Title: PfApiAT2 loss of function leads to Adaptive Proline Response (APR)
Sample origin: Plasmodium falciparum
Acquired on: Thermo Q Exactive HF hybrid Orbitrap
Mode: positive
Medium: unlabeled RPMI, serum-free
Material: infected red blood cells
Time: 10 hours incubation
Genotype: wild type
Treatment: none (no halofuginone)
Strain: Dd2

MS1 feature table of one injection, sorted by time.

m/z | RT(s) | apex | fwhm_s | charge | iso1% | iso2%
300.326 | 293 | 2.7e5 | 6 | - | - | -
145.049 | 293 | 2.3e5 | 5 | - | - | -
85.028 | 293 | 2.4e5 | 6 | - | - | -
175.071 | 293 | 1.0e6 | 6 | - | - | -
198.097 | 294 | 6.3e5 | 4 | - | - | -
180.086 | 294 | 3.8e5 | 5 | - | - | -
189.087 | 294 | 2.4e5 | 6 | - | - | -
629.548 | 294 | 1.1e6 | 3 | 1 | 54 | 19
147.076 | 294 | 7.2e5 | 3 | - | - | -
173.021 | 294 | 5.7e5 | 2 | - | - | -
629.490 | 294 | 4.5e5 | 3 | 1 | 39 | 44
655.506 | 294 | 4.2e5 | 3 | 1 | 42 | 28
98.984 | 294 | 3.2e5 | 2 | - | - | -
793.499 | 294 | 3.1e5 | 2 | 1 | 43 | -
714.506 | 294 | 3.0e5 | 3 | 1 | 39 | -
341.304 | 294 | 2.3e5 | 3 | - | - | -
775.546 | 295 | 2.4e6 | 3 | 1 | 42 | -
339.289 | 295 | 2.2e6 | 3 | 1 | 20 | 4
623.502 | 295 | 1.9e6 | 3 | 1 | 43 | -
749.531 | 295 | 1.9e6 | 3 | 1 | 49 | 9
591.534 | 295 | 1.9e6 | 2 | 1 | 35 | 7
651.534 | 295 | 1.8e6 | 3 | 1 | 48 | -
653.549 | 295 | 1.7e6 | 5 | 1 | 40 | -
589.519 | 295 | 1.5e6 | 2 | 1 | 35 | -
549.488 | 295 | 1.5e6 | 3 | 1 | 41 | 9
771.514 | 295 | 1.5e6 | 3 | 1 | 41 | -
797.530 | 295 | 1.4e6 | 3 | 1 | 48 | -
764.542 | 295 | 1.3e6 | 3 | 1 | 48 | -
788.542 | 295 | 1.3e6 | 3 | 1 | 42 | -
773.531 | 295 | 1.3e6 | 3 | 1 | 53 | -
563.503 | 295 | 1.1e6 | 3 | 1 | 32 | 8
130.159 | 295 | 1.0e6 | 2 | - | - | -
338.341 | 295 | 7.8e5 | 2 | - | - | -
747.516 | 295 | 7.8e5 | 3 | 1 | 48 | -
337.273 | 295 | 7.6e5 | 3 | 1 | 20 | -
795.515 | 295 | 7.3e5 | 3 | 1 | 33 | -
313.273 | 295 | 6.7e5 | 3 | 1 | 21 | -
760.583 | 295 | 6.5e5 | 2 | 1 | 37 | -
769.499 | 295 | 5.9e5 | 3 | 1 | 46 | -
786.527 | 295 | 4.8e5 | 3 | 1 | 42 | -
649.518 | 295 | 4.8e5 | 2 | 1 | 44 | -
742.537 | 295 | 4.7e5 | 3 | - | - | -
227.033 | 295 | 4.6e5 | 2 | - | - | -
282.279 | 295 | 4.1e5 | 3 | 1 | 18 | -
692.521 | 295 | 4.0e5 | 4 | - | - | -
690.505 | 295 | 4.0e5 | 3 | - | - | -
587.503 | 295 | 3.8e5 | 2 | 1 | 44 | -
762.527 | 295 | 3.8e5 | 2 | 1 | 30 | -
493.292 | 295 | 3.6e5 | 2 | 1 | 35 | -
475.281 | 295 | 3.3e5 | 3 | 1 | 32 | -
361.273 | 295 | 2.6e5 | 2 | - | - | -
613.517 | 295 | 2.5e5 | 2 | 1 | 57 | -
615.534 | 295 | 2.5e5 | 2 | - | - | -
740.522 | 295 | 2.3e5 | 3 | 1 | 53 | -
611.502 | 295 | 2.3e5 | 3 | 1 | 35 | -
520.508 | 295 | 2.2e5 | 2 | - | - | -
138.043 | 295 | 1.2e6 | 3 | 1 | 8 | -
799.545 | 295 | 6.3e5 | 3 | - | - | -
718.536 | 295 | 3.9e5 | 4 | 1 | 35 | -
621.487 | 295 | 3.0e5 | 3 | 1 | 47 | -
435.359 | 295 | 2.6e5 | 2 | - | - | -
617.549 | 295 | 2.3e5 | 2 | 1 | 50 | -
794.588 | 295 | 1.6e6 | 3 | 1 | 38 | 12
104.107 | 295 | 3.4e5 | 2 | - | - | -
745.501 | 295 | 2.6e5 | 3 | 1 | 54 | -
119.035 | 295 | 2.2e5 | 3 | - | - | -
108.081 | 295 | 1.4e6 | 2 | - | - | -
165.087 | 295 | 2.8e5 | 10 | - | - | -
716.521 | 295 | 2.3e5 | 3 | - | - | -
655.559 | 296 | 2.6e5 | 6 | - | - | -
214.100 | 296 | 2.4e5 | 3 | - | - | -
669.179 | 296 | 2.3e6 | 2 | 1 | 44 | 37
652.152 | 296 | 7.1e5 | 9 | 1 | 38 | 34
79.021 | 296 | 2.4e5 | 2 | - | - | -
102.128 | 297 | 1.4e6 | 11 | - | - | -
182.104 | 297 | 9.4e5 | 4 | 1 | 10 | -
150.055 | 297 | 8.6e5 | 6 | - | - | -
118.065 | 297 | 7.7e5 | 4 | - | - | -
79.021 | 297 | 2.6e5 | 2 | - | - | -
124.087 | 298 | 1.4e6 | 4 | - | - | -
100.076 | 298 | 2.7e5 | 7 | - | - | -
695.213 | 298 | 2.5e5 | 10 | - | - | -
752.213 | 298 | 6.2e5 | 5 | 1 | 50 | 14
698.213 | 299 | 1.8e6 | 9 | - | - | -
699.207 | 299 | 1.4e6 | 10 | - | - | -
792.218 | 300 | 4.1e5 | 6 | - | - | -
601.519 | 300 | 1.5e6 | 4 | 1 | 42 | -
214.081 | 300 | 4.2e5 | 50 | - | - | -
614.180 | 300 | 2.2e6 | 8 | 1 | 39 | -
711.200 | 302 | 1.3e6 | 10 | 1 | 44 | 39
721.229 | 302 | 6.0e5 | 5 | 1 | 47 | 12
591.535 | 302 | 3.3e5 | 3 | 1 | 45 | -
575.503 | 302 | 1.2e6 | 3 | 1 | 43 | -
573.487 | 303 | 2.5e5 | 3 | 1 | 39 | -
549.488 | 303 | 2.3e5 | 3 | 1 | 42 | -
700.210 | 303 | 5.8e5 | 9 | - | - | -
449.148 | 303 | 2.9e5 | 3 | 1 | 22 | -
466.175 | 303 | 2.6e5 | 3 | 1 | 20 | -
674.134 | 305 | 5.5e5 | 8 | - | - | -
130.159 | 305 | 1.5e6 | 1 | 1 | 11 | -
124.087 | 305 | 1.3e6 | 5 | - | - | -
214.079 | 305 | 3.5e5 | 47 | - | - | -
123.081 | 305 | 2.7e5 | 12 | - | - | -
141.958 | 305 | 6.2e5 | 4 | - | - | -
163.133 | 306 | 1.3e6 | 81 | - | - | -
146.081 | 306 | 3.2e5 | 32 | - | - | -
223.988 | 307 | 3.1e5 | 32 | - | - | -
684.162 | 307 | 2.8e5 | 11 | 1 | 43 | 11
104.107 | 309 | 1.3e6 | 1 | - | - | -
98.512 | 309 | 1.1e6 | 1 | - | - | -
141.958 | 309 | 9.9e5 | 7 | - | - | -
172.956 | 309 | 7.6e5 | 2 | - | - | -
338.341 | 309 | 7.2e5 | 2 | - | - | -
131.930 | 309 | 6.1e5 | 1 | - | - | -
144.982 | 309 | 5.7e5 | 17 | - | - | -
113.964 | 309 | 4.5e5 | 1 | - | - | -
110.020 | 309 | 4.3e5 | 1 | - | - | -
159.969 | 309 | 4.0e5 | 10 | - | - | -
123.081 | 309 | 3.2e5 | 20 | - | - | -
164.092 | 309 | 3.1e5 | 34 | - | - | -
146.980 | 309 | 2.8e5 | 7 | - | - | -
118.086 | 309 | 2.5e5 | 21 | - | - | -
250.987 | 309 | 2.5e5 | 9 | - | - | -
228.195 | 309 | 2.3e5 | 28 | - | - | -
149.940 | 309 | 2.1e5 | 1 | - | - | -
268.104 | 309 | 5.4e5 | 6 | 1 | 11 | -
288.289 | 309 | 2.9e5 | 3 | - | - | -
214.100 | 309 | 2.4e5 | 5 | 1 | 12 | 65
284.331 | 310 | 2.0e6 | 2 | 1 | 18 | 3
483.376 | 310 | 2.3e5 | 6 | - | - | -
124.087 | 310 | 1.3e6 | 3 | - | - | -
195.123 | 310 | 2.3e5 | 33 | - | - | -
130.159 | 312 | 1.1e6 | 3 | - | - | -
108.081 | 312 | 1.5e6 | 26 | - | - | -
83.060 | 312 | 3.3e5 | 5 | - | - | -
163.133 | 314 | 1.4e6 | 8 | - | - | -
214.100 | 314 | 2.4e5 | 2 | - | - | -
124.087 | 314 | 1.3e6 | 2 | - | - | -
100.076 | 314 | 2.8e5 | 24 | - | - | -
651.144 | 314 | 6.5e5 | 28 | - | - | -
125.071 | 315 | 2.9e5 | 24 | - | - | -
214.100 | 316 | 2.8e5 | 4 | 1 | 14 | -
451.313 | 316 | 2.7e5 | 5 | 2 | 55 | -
165.113 | 316 | 1.2e6 | 16 | - | - | -
300.201 | 316 | 9.6e5 | 8 | 1 | 13 | -
283.175 | 316 | 9.3e5 | 8 | - | - | -
305.156 | 317 | 5.3e5 | 7 | - | - | -
231.143 | 317 | 2.4e5 | 25 | - | - | -
83.060 | 317 | 3.1e5 | 3 | - | - | -
447.282 | 317 | 2.2e5 | 4 | 2 | 52 | -
163.133 | 318 | 1.3e6 | 4 | - | - | -
114.092 | 318 | 3.1e5 | 40 | - | - | -
230.140 | 318 | 1.8e6 | 31 | - | - | -
505.389 | 318 | 3.6e5 | 4 | 2 | 61 | -
653.141 | 318 | 2.4e5 | 22 | - | - | -
83.060 | 320 | 2.7e5 | 2 | - | - | -
124.087 | 321 | 1.5e6 | 7 | - | - | -
124.087 | 322 | 1.6e6 | 2 | - | - | -
118.065 | 322 | 8.9e5 | 31 | - | - | -
214.100 | 322 | 2.4e5 | 5 | - | - | -
122.097 | 322 | 2.3e5 | 30 | - | - | -
495.308 | 322 | 2.0e6 | 3 | 1 | 28 | 6
513.319 | 322 | 1.7e6 | 3 | 1 | 27 | 5
341.304 | 322 | 1.2e6 | 3 | 1 | 20 | 3
477.297 | 322 | 9.9e5 | 3 | 1 | 26 | -
535.301 | 322 | 4.7e5 | 3 | 1 | 31 | -
83.060 | 322 | 3.1e5 | 7 | - | - | -
493.292 | 323 | 9.5e5 | 3 | 1 | 29 | -
339.289 | 323 | 5.1e5 | 4 | 1 | 21 | -
284.098 | 323 | 5.1e5 | 7 | 1 | 12 | -
511.303 | 324 | 7.7e5 | 3 | 1 | 25 | -
475.281 | 324 | 4.3e5 | 3 | 1 | 34 | -
550.628 | 324 | 3.6e5 | 4 | 1 | 45 | 12
130.159 | 324 | 6.1e5 | 4 | - | - | -
108.081 | 325 | 1.3e6 | 4 | - | - | -
711.200 | 325 | 9.7e5 | 5 | 1 | 39 | 34
98.512 | 325 | 3.9e5 | 2 | - | - | -
110.020 | 325 | 2.4e5 | 3 | - | - | -
313.273 | 326 | 6.0e5 | 3 | 1 | 25 | -
214.100 | 326 | 2.5e5 | 4 | - | - | -
467.276 | 326 | 1.1e6 | 3 | 1 | 26 | 3
449.266 | 326 | 6.0e5 | 3 | 1 | 27 | 7
485.287 | 326 | 8.3e5 | 3 | 1 | 27 | 5
774.541 | 326 | 1.8e6 | 3 | 1 | 53 | -
721.229 | 326 | 1.2e6 | 3 | 1 | 43 | 12
108.081 | 326 | 1.0e6 | 9 | - | - | -
675.223 | 326 | 3.5e5 | 3 | 1 | 34 | 10
772.525 | 326 | 2.2e5 | 3 | - | - | -
182.985 | 327 | 2.3e6 | 6 | 1 | 5 | 13
141.958 | 327 | 1.7e6 | 4 | - | - | -
172.956 | 327 | 7.4e5 | 1 | - | - | -
159.969 | 327 | 7.2e5 | 3 | - | - | -
131.930 | 327 | 4.4e5 | 3 | - | - | -
83.616 | 327 | 3.3e5 | 4 | - | - | -
113.964 | 327 | 3.1e5 | 3 | - | - | -
224.011 | 327 | 2.3e5 | 7 | - | - | -
213.983 | 327 | 2.2e5 | 3 | - | - | -
527.403 | 327 | 3.0e5 | 4 | 1 | 23 | -
83.616 | 328 | 5.2e5 | 3 | - | - | -
83.392 | 328 | 2.7e5 | 4 | - | - | -
83.728 | 328 | 2.2e5 | 4 | - | - | -
748.525 | 329 | 2.0e6 | 3 | 1 | 50 | -
788.520 | 329 | 5.4e5 | 4 | 1 | 49 | -
738.542 | 329 | 4.0e5 | 3 | 1 | 45 | -
131.930 | 329 | 3.9e5 | 1 | - | - | -
790.536 | 330 | 1.4e6 | 3 | 1 | 51 | -
80.502 | 330 | 2.9e5 | 3 | - | - | -
85.169 | 330 | 2.7e5 | 5 | - | - | -
793.555 | 331 | 1.3e6 | 4 | - | - | -
722.510 | 331 | 3.2e5 | 4 | 1 | 55 | -
85.393 | 331 | 4.5e5 | 3 | - | - | -
82.278 | 332 | 3.0e5 | 4 | - | - | -
153.053 | 332 | 4.9e5 | 3 | - | - | -
137.046 | 332 | 3.5e5 | 1 | - | - | -
186.076 | 332 | 2.4e5 | 5 | - | - | -
138.055 | 332 | 2.2e5 | 4 | - | - | -
174.038 | 332 | 6.4e5 | 6 | - | - | -
211.105 | 332 | 6.3e5 | 6 | 1 | 9 | -
754.535 | 332 | 6.1e5 | 3 | 1 | 50 | -
728.557 | 332 | 6.0e5 | 3 | 1 | 46 | -
85.170 | 332 | 5.7e5 | 4 | - | - | -
755.573 | 332 | 4.5e5 | 7 | 1 | 32 | -
730.573 | 332 | 4.3e5 | 3 | 1 | 50 | 13
85.281 | 332 | 2.3e5 | 4 | - | - | -
726.538 | 332 | 8.7e5 | 6 | 1 | 42 | -
82.279 | 332 | 6.9e5 | 3 | - | - | -
762.504 | 332 | 4.6e5 | 3 | 1 | 46 | -
752.520 | 332 | 4.5e5 | 3 | 1 | 47 | -
780.551 | 332 | 3.6e5 | 3 | 1 | 45 | -
783.606 | 332 | 2.3e5 | 3 | 1 | 23 | -
770.563 | 333 | 1.9e6 | 5 | 1 | 39 | 12
82.390 | 333 | 2.8e5 | 3 | - | - | -
118.065 | 333 | 7.9e5 | 2 | - | - | -
214.100 | 333 | 2.3e5 | 12 | - | - | -
599.503 | 333 | 2.1e5 | 4 | 1 | 54 | -
82.055 | 333 | 3.5e5 | 3 | - | - | -
702.542 | 334 | 9.1e5 | 3 | 1 | 44 | 14
700.526 | 334 | 3.6e5 | 3 | 1 | 45 | -
726.505 | 334 | 2.1e5 | 4 | 1 | 45 | -
204.086 | 334 | 3.1e5 | 6 | - | - | -
82.727 | 335 | 5.0e5 | 2 | - | - | -
326.378 | 335 | 2.7e5 | 5 | 1 | 33 | -
82.951 | 335 | 2.6e5 | 2 | - | - | -
603.535 | 335 | 2.6e5 | 3 | 1 | 47 | -
82.838 | 335 | 2.3e5 | 3 | - | - | -
136.061 | 335 | 7.0e5 | 2 | - | - | -
364.287 | 335 | 5.5e5 | 3 | 1 | 22 | -
82.503 | 335 | 4.2e5 | 2 | - | - | -
732.552 | 335 | 9.3e5 | 3 | 1 | 46 | 14
108.081 | 335 | 8.7e5 | 2 | - | - | -
79.836 | 335 | 8.3e5 | 1 | - | - | -
549.416 | 335 | 2.4e5 | 3 | 2 | 57 | -
710.474 | 335 | 2.4e5 | 2 | 1 | 54 | -
730.536 | 336 | 6.5e5 | 3 | 1 | 43 | -
728.521 | 336 | 3.5e5 | 4 | 1 | 38 | -
79.836 | 336 | 1.2e6 | 2 | - | - | -
79.612 | 336 | 6.6e5 | 2 | - | - | -
79.835 | 336 | 4.2e5 | 2 | - | - | -
214.081 | 336 | 3.1e5 | 7 | - | - | -
327.201 | 337 | 2.5e5 | 7 | - | - | -
360.362 | 337 | 9.5e5 | 5 | 1 | 28 | -
79.948 | 337 | 5.0e5 | 3 | - | - | -
575.503 | 337 | 4.1e5 | 4 | 1 | 52 | -
136.062 | 337 | 1.7e6 | 2 | - | - | -
577.519 | 337 | 9.6e5 | 3 | 1 | 42 | 10
79.612 | 337 | 8.8e5 | 2 | - | - | -
79.724 | 337 | 3.6e5 | 3 | - | - | -
108.081 | 338 | 8.9e5 | 2 | - | - | -
242.284 | 338 | 7.8e5 | 6 | - | - | -
79.388 | 338 | 3.3e5 | 3 | - | - | -
79.611 | 338 | 2.2e5 | 2 | - | - | -
704.521 | 338 | 1.5e6 | 3 | 1 | 42 | 14
712.489 | 338 | 2.7e5 | 7 | - | - | -
702.505 | 339 | 5.5e5 | 3 | 1 | 41 | -
141.958 | 339 | 1.5e6 | 2 | - | - | -
344.227 | 339 | 7.1e5 | 7 | 1 | 23 | -
159.969 | 339 | 5.3e5 | 2 | - | - | -
83.576 | 339 | 4.3e5 | 6 | - | - | -
113.964 | 339 | 2.4e5 | 2 | - | - | -
700.489 | 339 | 3.9e5 | 2 | 1 | 31 | -
688.489 | 340 | 1.1e6 | 3 | 1 | 45 | -
205.068 | 340 | 7.7e5 | 9 | 1 | 12 | -
339.288 | 340 | 9.7e5 | 3 | 1 | 24 | -
108.081 | 340 | 9.6e5 | 2 | - | - | -
692.519 | 340 | 8.1e5 | 3 | 1 | 41 | 11
686.474 | 340 | 7.6e5 | 3 | 1 | 45 | -
614.180 | 340 | 7.3e5 | 8 | - | - | -
722.232 | 340 | 3.9e5 | 7 | - | - | -
732.516 | 340 | 2.4e5 | 3 | 1 | 60 | -
676.489 | 340 | 2.2e5 | 2 | 1 | 32 | -
627.533 | 341 | 3.1e5 | 4 | 1 | 47 | -
664.490 | 341 | 2.3e5 | 3 | 1 | 47 | -
662.474 | 341 | 3.1e5 | 2 | 1 | 37 | -
384.114 | 341 | 2.6e5 | 4 | - | - | -
337.273 | 341 | 2.4e5 | 3 | - | - | -
118.065 | 341 | 8.5e5 | 7 | - | - | -
186.211 | 341 | 8.2e5 | 5 | - | - | -
183.086 | 341 | 4.2e5 | 6 | - | - | -
184.073 | 341 | 3.2e5 | 2 | - | - | -
369.083 | 341 | 3.1e5 | 6 | - | - | -
137.046 | 341 | 2.8e5 | 2 | - | - | -
129.055 | 341 | 2.7e5 | 1 | - | - | -
359.305 | 341 | 2.3e5 | 4 | - | - | -
417.332 | 341 | 2.2e5 | 3 | - | - | -
721.229 | 342 | 9.4e5 | 8 | - | - | -
760.582 | 342 | 4.5e5 | 5 | - | - | -
214.100 | 342 | 2.8e5 | 4 | - | - | -
212.074 | 342 | 2.9e5 | 20 | - | - | -
348.289 | 342 | 1.1e6 | 12 | - | - | -
362.341 | 342 | 3.9e5 | 4 | 1 | 30 | -
678.175 | 342 | 2.8e5 | 6 | - | - | -
186.212 | 343 | 1.2e6 | 5 | - | - | -
785.514 | 343 | 4.1e5 | 5 | - | - | -
782.495 | 343 | 3.1e5 | 6 | - | - | -
118.086 | 343 | 5.1e5 | 1 | - | - | -
152.056 | 343 | 1.3e6 | 1 | - | - | -
137.046 | 343 | 1.1e6 | 1 | - | - | -
108.081 | 343 | 9.3e5 | 2 | - | - | -
98.512 | 343 | 3.8e5 | 2 | - | - | -
786.526 | 344 | 1.8e6 | 5 | 1 | 45 | -
328.320 | 344 | 8.0e5 | 5 | 1 | 27 | -
603.534 | 344 | 3.4e5 | 5 | 1 | 40 | -
349.292 | 344 | 3.3e5 | 6 | - | - | -
326.305 | 344 | 2.4e5 | 4 | - | - | -
790.556 | 344 | 2.0e6 | 5 | 1 | 45 | 12
784.510 | 344 | 8.7e5 | 6 | - | - | -
583.323 | 344 | 7.1e5 | 3 | 1 | 30 | -
675.223 | 344 | 2.8e5 | 7 | - | - | -
601.333 | 344 | 2.6e5 | 3 | - | - | -
619.184 | 344 | 2.1e5 | 3 | - | - | -
335.292 | 344 | 3.6e5 | 2 | - | - | -
74.096 | 344 | 2.3e6 | 1 | - | - | -
141.958 | 344 | 2.0e6 | 1 | - | - | -
182.985 | 344 | 1.8e6 | 1 | - | - | -
159.969 | 344 | 8.5e5 | 1 | - | - | -
571.428 | 344 | 4.8e5 | 2 | - | - | -
713.198 | 344 | 3.6e5 | 4 | - | - | -
256.299 | 344 | 3.6e5 | 8 | - | - | -
314.341 | 344 | 3.5e5 | 4 | - | - | -
110.020 | 344 | 2.7e5 | 2 | - | - | -
186.240 | 344 | 2.4e5 | 7 | - | - | -
732.552 | 345 | 6.4e5 | 3 | 1 | 54 | -
762.526 | 345 | 1.2e6 | 5 | - | - | -
108.081 | 345 | 1.1e6 | 6 | - | - | -
760.510 | 345 | 6.9e5 | 4 | 1 | 46 | -
337.320 | 345 | 5.5e5 | 4 | - | - | -
571.930 | 345 | 2.5e5 | 3 | - | - | -
730.536 | 345 | 2.4e5 | 2 | 1 | 46 | -
186.213 | 346 | 1.8e6 | 3 | - | - | -
314.305 | 346 | 6.9e5 | 5 | 1 | 21 | -
83.576 | 346 | 6.3e5 | 3 | - | - | -
186.205 | 346 | 3.8e5 | 6 | - | - | -
763.529 | 346 | 4.8e5 | 6 | 1 | 40 | -
711.200 | 347 | 7.1e5 | 3 | 1 | 40 | -
697.209 | 347 | 5.0e5 | 2 | - | - | -
98.512 | 347 | 4.2e5 | 1 | - | - | -
146.081 | 347 | 2.6e5 | 14 | - | - | -
760.402 | 347 | 2.2e5 | 5 | - | - | -
187.218 | 347 | 9.5e5 | 7 | - | - | -
186.512 | 347 | 2.3e5 | 8 | - | - | -
621.415 | 348 | 5.9e5 | 5 | - | - | -
626.367 | 348 | 2.7e5 | 5 | 1 | 41 | -
615.179 | 348 | 9.6e5 | 5 | - | - | -
350.305 | 348 | 6.2e5 | 11 | - | - | -
86.096 | 348 | 5.4e5 | 4 | - | - | -
185.934 | 348 | 2.3e5 | 8 | - | - | -
228.268 | 349 | 1.7e6 | 5 | 1 | 17 | -
118.065 | 349 | 9.9e5 | 41 | 1 | 12 | -
286.310 | 349 | 7.3e5 | 4 | 1 | 20 | -
555.292 | 349 | 2.7e5 | 3 | 1 | 39 | -
270.315 | 349 | 1.3e6 | 4 | 1 | 17 | -
340.393 | 349 | 1.0e6 | 4 | 1 | 28 | -
247.166 | 349 | 2.6e5 | 7 | - | - | -
286.273 | 349 | 2.5e5 | 5 | - | - | -
159.969 | 350 | 9.7e5 | 2 | - | - | -
131.930 | 350 | 4.4e5 | 2 | - | - | -
182.985 | 350 | 2.4e6 | 2 | 1 | 5 | 16
244.263 | 350 | 6.8e5 | 12 | 1 | 26 | -
172.956 | 350 | 4.5e5 | 2 | - | - | -
98.512 | 350 | 3.3e5 | 1 | - | - | -
113.964 | 350 | 3.1e5 | 2 | - | - | -
110.020 | 350 | 3.0e5 | 2 | - | - | -
138.995 | 350 | 2.1e5 | 3 | - | - | -
326.377 | 350 | 8.8e5 | 3 | 1 | 26 | -
330.300 | 350 | 7.4e5 | 5 | 1 | 25 | -
697.209 | 350 | 1.7e6 | 1 | 1 | 43 | -
131.162 | 350 | 1.5e6 | 2 | - | - | -
711.200 | 350 | 9.9e5 | 1 | - | - | -
338.341 | 350 | 4.0e5 | 2 | - | - | -
651.144 | 350 | 3.5e5 | 2 | - | - | -
713.198 | 350 | 3.4e5 | 3 | - | - | -
134.045 | 350 | 3.0e5 | 2 | - | - | -
172.956 | 351 | 4.2e5 | 1 | - | - | -
316.320 | 351 | 2.4e6 | 12 | 1 | 22 | -
141.958 | 351 | 2.1e6 | 1 | - | - | -
182.985 | 351 | 2.0e6 | 1 | - | - | -
697.209 | 351 | 8.2e5 | 1 | - | - | -
711.200 | 351 | 6.3e5 | 1 | - | - | -
159.969 | 351 | 5.9e5 | 1 | - | - | -
104.107 | 351 | 4.0e5 | 1 | - | - | -
